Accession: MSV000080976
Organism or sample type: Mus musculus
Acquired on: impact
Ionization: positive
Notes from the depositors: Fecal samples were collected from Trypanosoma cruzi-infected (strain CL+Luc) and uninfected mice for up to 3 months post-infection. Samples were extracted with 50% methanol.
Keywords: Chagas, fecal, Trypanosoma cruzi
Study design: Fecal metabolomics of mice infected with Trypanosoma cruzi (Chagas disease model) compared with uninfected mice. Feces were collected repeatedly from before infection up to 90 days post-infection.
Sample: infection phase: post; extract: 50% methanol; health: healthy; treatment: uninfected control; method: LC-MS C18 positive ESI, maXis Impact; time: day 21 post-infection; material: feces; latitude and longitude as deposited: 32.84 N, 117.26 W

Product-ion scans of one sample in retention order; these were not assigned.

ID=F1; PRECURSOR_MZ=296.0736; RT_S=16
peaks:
86.1020;25
104.1124;100
116.0747;13
130.0902;15
143.0251;16
147.1178;11
148.0074;18
148.0654;14
161.0342;15
166.0068;36
184.0167;58
186.0170;17
203.0540;11
208.0167;23
226.0253;21
231.0337;14
249.0434;52
251.0424;12

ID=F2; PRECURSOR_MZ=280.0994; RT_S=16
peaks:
86.1019;14
98.9804;10
104.1125;42
116.0751;6
155.0246;8
158.0162;6
158.0326;7
160.0270;7
161.0354;17
166.0077;17
176.0439;11
184.0151;16
185.0171;7
186.0150;6
190.0601;7
221.0221;100
222.0278;8
280.0969;11

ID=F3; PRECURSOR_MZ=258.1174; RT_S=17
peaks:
84.0864;24
86.1017;42
98.9881;21
101.0165;10
104.1118;95
119.0232;13
125.0043;100
129.0087;21
142.0432;10
143.0234;10
147.0185;34
160.0509;10
161.0325;23
166.0665;9
184.0779;82
190.9947;18
213.1267;9
219.0383;16

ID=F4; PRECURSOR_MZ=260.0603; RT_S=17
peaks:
84.0856;30
101.0130;21
104.1124;35
119.0247;26
125.0043;57
129.0079;57
131.0227;28
142.0381;25
143.0230;28
147.0182;100
155.0225;28
159.0188;29
161.0332;28
173.0345;29
184.0791;41
190.9931;54
192.9932;17
234.9639;21

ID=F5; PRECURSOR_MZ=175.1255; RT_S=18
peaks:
68.9895;7
70.0718;100
71.0555;7
84.9659;37
86.9972;12
98.9819;12
102.9773;9
103.0288;11
105.0080;20
112.0905;9
113.0094;7
113.0763;18
116.0756;21
130.1013;37
131.0067;15
131.0239;17
133.0372;9
137.0178;8

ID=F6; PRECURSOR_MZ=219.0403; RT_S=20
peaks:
84.9652;44
101.0138;57
113.0130;17
119.0236;100
126.9762;15
129.0081;72
131.0220;46
137.0333;22
143.0232;28
144.9859;25
147.0180;99
149.0157;25
149.0329;16
161.0327;30
162.9973;75
164.9964;27
173.0331;17
190.9918;45

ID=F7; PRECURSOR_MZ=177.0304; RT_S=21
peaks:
70.0713;100
71.0750;12
84.0863;10
84.9651;90
86.9977;28
98.0642;18
98.9801;28
102.9752;20
105.0083;20
113.0123;13
113.0756;31
116.0755;16
116.9914;9
121.0399;11
123.0174;15
131.0235;54
149.0164;22
149.0330;44

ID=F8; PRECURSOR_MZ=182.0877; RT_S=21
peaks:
77.0443;3
91.0596;100
92.0630;4
95.0544;42
103.0591;5
105.0498;10
107.0538;17
109.0710;5
118.0700;6
119.0538;62
120.0575;5
123.0487;47
131.0232;7
136.0801;78
137.0831;4
147.0484;10
149.0337;10

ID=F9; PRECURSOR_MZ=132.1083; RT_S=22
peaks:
69.0775;15
70.0726;5
84.0855;13
84.9654;13
86.1020;100
86.9969;7
87.1035;10
105.0076;8
123.0176;5
125.0173;5

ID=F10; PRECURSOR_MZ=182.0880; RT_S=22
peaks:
77.0447;5
91.0594;100
92.0623;4
95.0540;48
103.0596;4
105.0495;10
107.0539;19
109.0695;4
118.0692;10
119.0538;67
120.0581;4
123.0486;53
124.0512;4
131.0237;11
136.0800;70
137.0825;5
147.0472;9
149.0337;12

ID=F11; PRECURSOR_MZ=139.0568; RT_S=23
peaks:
66.0413;7
81.0502;18
86.9972;5
93.0500;100
94.0529;7
95.0654;19
110.0405;18
119.0386;14
120.0412;3
121.0445;68
122.0480;4
137.0496;31
139.0541;13

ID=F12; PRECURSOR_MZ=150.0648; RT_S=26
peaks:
61.0181;20
68.9892;7
82.0190;9
84.0491;42
85.0908;7
86.9976;29
93.0133;14
105.0078;25
106.0104;10
107.0418;13
109.0552;8
110.0116;8
110.0395;58
123.0176;16
128.0225;11
133.0362;7
135.0348;100
146.0355;9

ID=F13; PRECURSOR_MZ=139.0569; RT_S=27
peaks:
66.0406;7
81.0503;7
82.0466;3
93.0498;100
94.0508;9
95.0655;11
97.0426;4
110.0397;18
119.0398;19
121.0440;67
122.0452;3
137.0501;33
139.0547;12

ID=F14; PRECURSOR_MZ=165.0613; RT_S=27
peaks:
77.0456;10
84.9647;56
91.0595;30
95.0542;100
102.9759;8
103.0590;14
105.0500;51
107.0292;6
119.0527;33
120.0574;6
120.9856;20
123.0496;50
124.0539;18
138.9961;9
149.0511;32
153.0459;6
154.9935;9
157.0033;6

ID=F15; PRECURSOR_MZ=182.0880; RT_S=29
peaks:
91.0595;100
92.0625;4
95.0544;42
103.0587;4
105.0498;11
107.0539;16
109.0700;4
118.0695;7
119.0541;65
120.0581;4
123.0487;46
136.0801;73
137.0820;4
147.0481;7

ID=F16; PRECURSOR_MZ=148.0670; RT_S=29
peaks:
84.0500;100
84.0871;95
85.0903;6
86.9971;9
91.0586;19
92.0635;5
105.0086;12

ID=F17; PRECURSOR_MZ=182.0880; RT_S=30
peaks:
77.0438;4
91.0595;100
92.0621;5
95.0544;46
103.0594;4
105.0498;12
107.0534;16
109.0695;7
118.0700;8
119.0540;63
120.0578;5
123.0486;47
131.0238;3
136.0801;76
137.0842;4
147.0485;7

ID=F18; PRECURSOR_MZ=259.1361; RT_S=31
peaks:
84.0864;100
86.1023;63
104.1115;8
125.0042;27
128.0745;9
131.0226;15
132.1062;52
142.0551;13
149.0342;14
161.0326;9
168.1074;19
170.0847;22
177.0276;9
184.0781;15
195.1180;43
213.1272;44
231.0393;15
254.0587;8

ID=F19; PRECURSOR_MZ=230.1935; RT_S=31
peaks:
70.0721;23
84.0868;8
86.1023;23
96.0861;8
98.9978;9
100.0810;100
112.0546;18
114.0961;14
116.0745;11
117.0062;9
131.0235;9
132.1074;14
142.0907;69
143.0949;9
177.0293;11
196.0648;21
205.0242;13
230.1916;9

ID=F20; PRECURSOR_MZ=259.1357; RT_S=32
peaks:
84.0863;100
86.1016;72
104.1120;12
114.0602;17
125.0035;20
131.0251;9
132.1069;51
142.0537;14
149.0341;17
168.1060;19
170.0838;21
177.0293;8
184.0763;14
195.1169;48
207.0555;7
213.1283;27
231.0418;11
254.0588;12

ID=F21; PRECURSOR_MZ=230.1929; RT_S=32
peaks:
70.0713;8
86.1007;15
98.9969;7
100.0813;100
105.0065;7
114.0977;13
116.0742;8
125.0754;9
131.0221;6
132.1055;13
142.0904;54
143.0941;7
187.0116;8
196.0660;10
205.0219;9
207.0195;7
213.1625;7
230.1901;15

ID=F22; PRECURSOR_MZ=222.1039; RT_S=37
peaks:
96.0488;3
106.0710;5
107.0539;4
116.0540;17
130.0704;7
132.0483;8
134.0645;22
138.0588;8
144.0489;15
148.0215;3
149.0146;3
162.0595;100
164.0378;8

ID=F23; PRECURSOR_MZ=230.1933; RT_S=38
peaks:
70.0715;7
72.0860;5
84.0861;9
86.1020;4
100.0806;100
101.0844;8
112.1185;5
114.0601;4
114.0966;14
116.0756;7
125.0724;3
130.0895;5
132.1055;8
142.0907;29
196.0642;7
230.1909;12

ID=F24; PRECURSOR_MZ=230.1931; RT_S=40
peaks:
70.0715;11
72.0870;4
84.0480;3
84.0852;4
86.1006;4
100.0806;100
101.0820;5
114.0952;11
116.0752;5
132.1070;4
142.0900;28
143.0926;5
143.1226;3
161.0342;4
171.1542;4
186.0747;3
196.0633;8
230.1908;9

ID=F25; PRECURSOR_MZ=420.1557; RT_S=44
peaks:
116.0748;3
126.0540;2
130.0941;2
132.1090;2
138.0589;3
144.0698;5
147.1179;3
152.0628;2
162.0586;3
165.0596;2
175.1219;2
186.0800;2
199.0459;2
204.0883;2
229.0313;2
258.0979;13
263.0666;2
420.1504;100

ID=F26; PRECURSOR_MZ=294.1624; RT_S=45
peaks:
162.0590;41
194.0336;38
196.0490;62
204.0190;28
218.0371;16
220.0500;14
222.0292;100
223.0294;18
224.0242;14
224.0418;15
230.1425;21
236.0447;31
238.0585;31
240.0383;48
241.0452;21
250.0230;55
264.0378;41
266.0508;15

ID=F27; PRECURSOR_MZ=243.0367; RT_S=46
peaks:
70.0707;5
84.0500;7
110.0752;5
112.0563;8
116.0544;6
116.0738;8
129.1092;5
134.0639;33
144.0496;7
152.0761;6
162.0589;100
163.0603;14
190.0198;9
196.1007;14
208.0325;12
226.0434;6
236.0296;7
241.1578;21

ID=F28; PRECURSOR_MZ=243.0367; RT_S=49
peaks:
84.0846;8
116.0548;10
134.0645;22
144.0481;15
151.0644;4
162.0593;100
163.0622;13
164.0383;4
185.0456;7
190.0211;11
196.0982;5
200.0041;4
208.0322;10
218.0172;4
226.0426;8
236.0258;4
238.0587;4
241.1579;18

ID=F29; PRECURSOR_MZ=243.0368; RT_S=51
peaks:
116.0537;6
120.0869;3
133.0560;3
134.0639;21
144.0493;8
151.0618;4
152.0698;3
162.0593;100
163.0614;7
172.0074;4
185.0452;4
190.0219;8
196.1017;3
208.0314;14
226.0418;12
236.0266;5
238.0076;4
241.1583;12

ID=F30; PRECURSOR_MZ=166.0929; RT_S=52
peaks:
77.0445;4
79.0600;4
91.0598;7
93.0750;6
95.0541;5
103.0590;73
104.0627;4
105.0497;11
120.0855;100
121.0887;8

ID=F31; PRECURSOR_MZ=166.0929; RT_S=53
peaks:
77.0443;4
79.0602;5
91.0595;7
93.0750;7
95.0542;5
103.0591;73
104.0623;5
105.0497;11
120.0853;100
121.0885;7

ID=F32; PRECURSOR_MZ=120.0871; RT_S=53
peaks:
77.0450;31
91.0592;38
95.0549;29
102.0510;8
103.0588;100
104.0614;11
105.0495;69
118.0711;14
120.0850;16

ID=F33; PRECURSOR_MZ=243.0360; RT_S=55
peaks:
84.0860;4
107.0514;3
116.0532;8
120.0857;9
134.0644;21
144.0492;10
162.0591;100
163.0630;9
172.0102;6
185.0469;4
190.0219;10
199.0434;4
208.0324;17
209.0388;3
226.0425;14
236.0268;8
238.0043;6
241.1586;6

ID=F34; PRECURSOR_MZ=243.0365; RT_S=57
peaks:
116.0533;7
120.0849;10
134.0643;24
144.0491;8
162.0591;100
163.0614;9
164.0394;4
172.0081;5
189.0127;4
190.0208;13
199.0418;4
208.0329;18
218.0164;6
219.9939;4
226.0423;12
236.0266;9
238.0033;4
241.1579;4

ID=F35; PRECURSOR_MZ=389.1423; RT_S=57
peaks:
120.0853;100
121.0887;8
131.0543;4
149.0636;6
162.0596;10
166.0903;65
167.0937;7

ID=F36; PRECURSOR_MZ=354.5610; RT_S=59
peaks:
131.0062;8
134.0629;7
149.0169;6
162.0586;100
163.0631;12
185.0454;9
190.0437;6
199.0437;40
208.0468;52
219.9958;28
226.0439;6
230.0436;6
238.0066;42
239.0143;7
243.0299;6
254.0373;11
256.0174;17
280.0122;7

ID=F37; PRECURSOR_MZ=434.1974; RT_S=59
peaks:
120.0854;23
127.0917;21
137.0502;100
147.1168;21
162.0597;19
166.0878;20
169.1011;76
201.0731;56
235.0596;18
238.0061;19
246.0379;13
257.2037;24
272.1479;22
323.1614;29
374.1754;13
392.1830;27
416.1806;24
417.1680;16

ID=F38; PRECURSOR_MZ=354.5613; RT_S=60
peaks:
120.0851;9
132.1053;7
134.0660;7
162.0592;100
163.0626;11
190.0385;7
194.0524;9
199.0446;29
208.0482;60
219.9945;23
226.0407;8
230.0430;7
236.0259;8
238.0060;45
239.0123;6
254.0368;21
256.0156;19
280.0146;8

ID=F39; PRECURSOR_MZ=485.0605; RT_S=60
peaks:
162.0587;14
219.9958;37
220.9983;10
238.0066;71
239.0084;12
246.0414;41
256.0153;38
261.1490;11
262.0099;16
262.0352;25
280.0156;48
298.0275;19
365.0105;13
383.0195;100
384.0263;24
401.0324;65
402.0363;11
425.0302;11

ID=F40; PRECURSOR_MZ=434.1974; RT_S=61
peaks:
120.0843;27
127.0908;40
130.0909;12
137.0495;100
166.0904;19
169.1000;72
170.1051;13
183.1178;11
201.0740;60
208.0008;15
240.1716;16
246.0392;13
272.1487;13
289.1768;14
323.1597;26
374.1690;22
392.1783;42
416.1761;15

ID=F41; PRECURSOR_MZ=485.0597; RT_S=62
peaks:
120.0847;14
162.0606;16
186.0216;14
219.9951;20
238.0062;97
245.0327;18
246.0402;49
256.0168;38
262.0135;19
262.0314;25
280.0150;69
298.0283;14
365.0104;18
381.0439;13
383.0204;100
384.0252;26
401.0312;79
402.0294;21

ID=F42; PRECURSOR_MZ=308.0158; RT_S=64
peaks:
98.9810;3
120.0855;5
162.0620;5
201.9849;11
219.9950;56
220.9983;3
238.0056;100
239.0090;4
256.0164;45
257.0176;5

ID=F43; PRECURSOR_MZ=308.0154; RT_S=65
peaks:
120.0856;4
146.0660;3
162.0604;3
176.0208;3
201.9845;10
210.0091;3
213.1269;4
219.9951;45
238.0056;100
239.0103;9
256.0159;44
257.0209;4
266.0004;4
280.0192;3

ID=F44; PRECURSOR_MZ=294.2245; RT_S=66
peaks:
72.0864;8
100.0793;4
107.0540;35
108.0574;3
120.0862;9
149.0627;7
206.1211;100
207.1245;10
238.0070;3
277.1928;9

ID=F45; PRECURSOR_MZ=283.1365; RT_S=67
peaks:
74.0659;16
120.0849;68
121.0888;9
123.0951;8
130.0686;10
132.0856;9
136.0803;70
144.0840;12
146.0642;54
152.0604;100
153.0461;15
159.0948;14
162.0606;14
165.0589;18
177.0578;13
182.0845;9
188.0748;62
263.9050;10

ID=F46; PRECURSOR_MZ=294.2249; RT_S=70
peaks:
72.0863;6
100.0805;3
107.0537;34
108.0572;3
120.0850;5
149.0642;9
206.1217;100
207.1244;12
277.1938;7

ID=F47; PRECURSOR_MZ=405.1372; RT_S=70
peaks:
120.0849;100
121.0882;11
131.0521;6
133.0666;5
150.0604;10
166.0905;82
167.0914;8
178.0557;6
259.0926;3

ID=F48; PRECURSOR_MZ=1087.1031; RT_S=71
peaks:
120.0855;4
166.0906;14
922.0103;100
923.0106;20
924.0205;3

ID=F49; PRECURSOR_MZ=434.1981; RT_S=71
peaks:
120.0842;22
127.0915;46
159.0642;18
166.0932;14
169.1017;100
183.1170;15
201.0736;92
235.0610;14
240.1751;14
257.2002;25
272.1470;27
289.1721;15
306.1357;21
323.1602;35
374.1709;14
375.1577;15
392.1781;55
416.1812;34

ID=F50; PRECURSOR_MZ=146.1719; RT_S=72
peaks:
77.0446;6
84.0864;12
84.9659;7
91.0593;6
95.0532;6
102.9747;6
103.0591;17
105.0476;15
107.0540;100
128.0518;6
133.9849;8
142.9878;14

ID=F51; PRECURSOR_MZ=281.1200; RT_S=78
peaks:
70.0723;10
84.0840;10
103.0606;13
120.0860;100
121.0883;10
123.0958;8
130.0903;9
146.0611;9
149.0276;22
151.1285;12
153.0444;5
165.0612;9
177.0578;6
219.1941;6
229.0050;7
235.1844;24
247.0144;12
263.9081;11

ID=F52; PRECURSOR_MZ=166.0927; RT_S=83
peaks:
77.0444;5
79.0595;3
84.9651;28
91.0596;6
93.0748;8
95.0533;6
102.9756;4
103.0590;73
104.0620;5
105.0494;12
120.0854;100
121.0889;8
124.9776;4
142.9893;9

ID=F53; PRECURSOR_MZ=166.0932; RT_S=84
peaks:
77.0441;6
79.0593;9
84.9653;44
91.0595;13
93.0762;6
95.0539;9
102.9752;9
103.0594;76
104.0636;9
105.0510;13
120.0854;100
121.0890;8
123.0967;4
124.9807;5
133.9828;7
142.9897;10

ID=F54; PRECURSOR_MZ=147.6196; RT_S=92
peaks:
72.0842;8
77.0441;9
84.0864;13
91.0596;12
95.0541;8
101.0444;6
105.0496;17
107.0534;100
108.0552;6
116.9385;4
117.0644;10
118.0702;5
121.0704;7
128.0543;30
129.0516;15
133.9839;10
142.9891;15
146.0657;15

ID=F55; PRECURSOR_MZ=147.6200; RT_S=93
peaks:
72.0868;12
77.0442;6
84.0860;16
91.0599;10
95.0526;14
103.0575;7
104.0029;4
105.0508;22
107.0537;100
117.0615;5
128.0556;21
129.0524;9
142.9891;6
146.0633;11

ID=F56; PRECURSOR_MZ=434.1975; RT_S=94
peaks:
112.1169;11
127.0910;43
159.0626;14
169.1007;100
201.0725;79
235.0598;16
240.1728;16
257.2011;19
266.1014;9
272.1453;23
289.1713;22
306.1338;24
323.1601;39
347.1592;9
374.1695;19
392.1807;43
416.1816;23
417.1681;11

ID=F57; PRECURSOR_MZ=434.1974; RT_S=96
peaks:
127.0909;19
159.0633;9
169.1009;45
183.1178;5
201.0725;37
235.0601;8
240.1745;8
257.2005;10
272.1462;10
289.1716;8
306.1337;8
323.1592;18
374.1710;9
392.1825;18
393.1829;5
416.1809;9
417.1683;6
434.1911;100

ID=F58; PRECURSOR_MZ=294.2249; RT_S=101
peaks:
72.0876;7
107.0539;43
108.0574;4
112.1172;3
120.0852;20
149.0634;7
204.0011;11
206.1218;100
207.1252;10
222.0115;22
240.0217;9
277.1943;11
294.2225;5

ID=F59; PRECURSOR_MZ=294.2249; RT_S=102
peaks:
72.0865;7
84.0865;4
107.0538;43
108.0587;3
112.1170;5
120.0853;15
149.0631;9
204.0007;16
206.1211;100
207.1235;11
222.0113;24
240.0202;10
277.1937;10
294.2208;4

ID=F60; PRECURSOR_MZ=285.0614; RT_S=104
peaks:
110.0761;5
118.0702;20
130.0703;6
132.0854;14
143.0755;5
144.0845;23
146.0646;88
147.0677;9
157.0823;5
158.0835;5
159.0961;11
170.0628;8
188.0747;100
189.0804;6
204.0004;10
222.0122;8
240.0225;5
263.9070;6

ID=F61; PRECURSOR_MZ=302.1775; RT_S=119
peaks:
70.0718;8
107.0673;5
108.0729;25
129.1057;7
157.1014;7
162.0571;5
185.0859;49
186.0934;100
194.9081;7
204.0356;10
206.0284;5
212.9248;7
215.1460;17
219.0501;6
221.0628;42
223.0610;23
230.9350;6
263.9102;11

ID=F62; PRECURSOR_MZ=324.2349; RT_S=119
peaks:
72.0889;7
110.0738;5
137.0640;59
236.1317;100
237.1367;9
280.2021;6
306.0200;5
307.2050;11
324.2354;6

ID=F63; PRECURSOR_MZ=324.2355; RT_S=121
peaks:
72.0892;7
84.0854;7
137.0639;44
156.0786;5
179.0746;11
222.0117;6
224.0726;6
236.1323;100
237.1346;19
307.2017;14

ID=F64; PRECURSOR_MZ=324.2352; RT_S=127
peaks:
72.0866;7
84.0865;4
100.0803;6
110.0760;3
132.0852;3
137.0641;56
138.0654;6
178.0900;5
179.0739;7
230.9364;4
236.1318;100
237.1378;12
253.1584;4
307.2054;15

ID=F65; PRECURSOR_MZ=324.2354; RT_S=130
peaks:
72.0874;9
84.0848;4
110.0726;3
137.0640;65
138.0668;6
179.0738;8
236.1320;100
237.1354;11
250.1477;4
254.0349;3
307.2049;11

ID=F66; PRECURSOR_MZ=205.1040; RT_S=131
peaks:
91.0596;5
115.0586;20
117.0648;11
118.0694;100
130.0680;13
132.0847;25
142.0693;21
143.0774;42
144.0512;5
144.0849;28
146.0649;79
156.9795;7
159.0957;17
162.0606;10
170.0633;16
174.9882;16
184.9736;9
188.0734;13

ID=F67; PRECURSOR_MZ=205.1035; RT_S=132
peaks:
91.0598;5
115.0586;17
117.0643;12
118.0697;86
119.0728;5
130.0686;14
132.0852;26
142.0682;19
143.0773;47
144.0844;43
146.0645;100
147.0667;8
155.0657;5
159.0962;19
160.0806;5
170.0650;23
174.9884;5
188.0757;15

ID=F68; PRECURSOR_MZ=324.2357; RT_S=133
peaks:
72.0882;10
84.0865;4
137.0643;60
138.0635;4
178.0942;4
179.0719;6
235.1486;3
236.1317;100
237.1375;9
307.2055;17
324.2316;6

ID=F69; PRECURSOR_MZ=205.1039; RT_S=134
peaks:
91.0598;7
115.0592;20
117.0635;18
118.0696;100
119.0735;7
130.0694;17
132.0858;34
142.0692;26
143.0773;47
144.0851;43
146.0645;93
147.0676;7
155.0641;6
159.0956;15
160.0813;4
170.0639;14
174.9893;5
188.0750;16

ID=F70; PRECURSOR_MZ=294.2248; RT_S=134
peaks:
72.0864;7
107.0541;29
121.0725;3
149.0625;8
206.1215;100
207.1255;8
277.1942;13
294.2227;5

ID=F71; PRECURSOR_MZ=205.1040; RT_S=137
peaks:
91.0596;8
115.0591;20
117.0633;12
118.0697;100
119.0726;7
130.0697;18
132.0854;28
142.0694;25
143.0772;49
144.0846;44
145.0871;3
146.0644;92
147.0676;6
155.0657;6
159.0963;17
170.0636;18
188.0747;16

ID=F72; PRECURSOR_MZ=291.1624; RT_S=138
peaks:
72.0875;6
86.0661;14
86.1014;6
107.0540;37
132.0700;7
147.0472;6
149.0643;11
174.0268;4
192.0379;13
206.0543;4
206.1212;100
224.0601;5
233.0624;6
234.9556;6
254.0373;4
261.0562;10
277.1920;10
279.0669;10

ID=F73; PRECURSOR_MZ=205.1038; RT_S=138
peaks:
91.0594;8
115.0589;18
116.0615;3
117.0630;14
118.0698;100
119.0724;6
130.0696;18
132.0851;27
142.0693;23
143.0771;48
144.0850;43
146.0643;87
147.0678;5
155.0650;6
159.0961;14
160.0806;4
170.0639;17
188.0742;14

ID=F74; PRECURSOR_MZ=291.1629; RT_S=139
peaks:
84.0505;5
84.0876;6
86.0652;19
107.0538;43
110.0771;5
112.0789;5
112.1167;8
114.0613;5
149.0666;4
174.0270;8
192.0364;8
204.1048;5
206.1208;100
233.0624;5
234.9572;5
235.0790;6
261.0583;6
277.1957;16
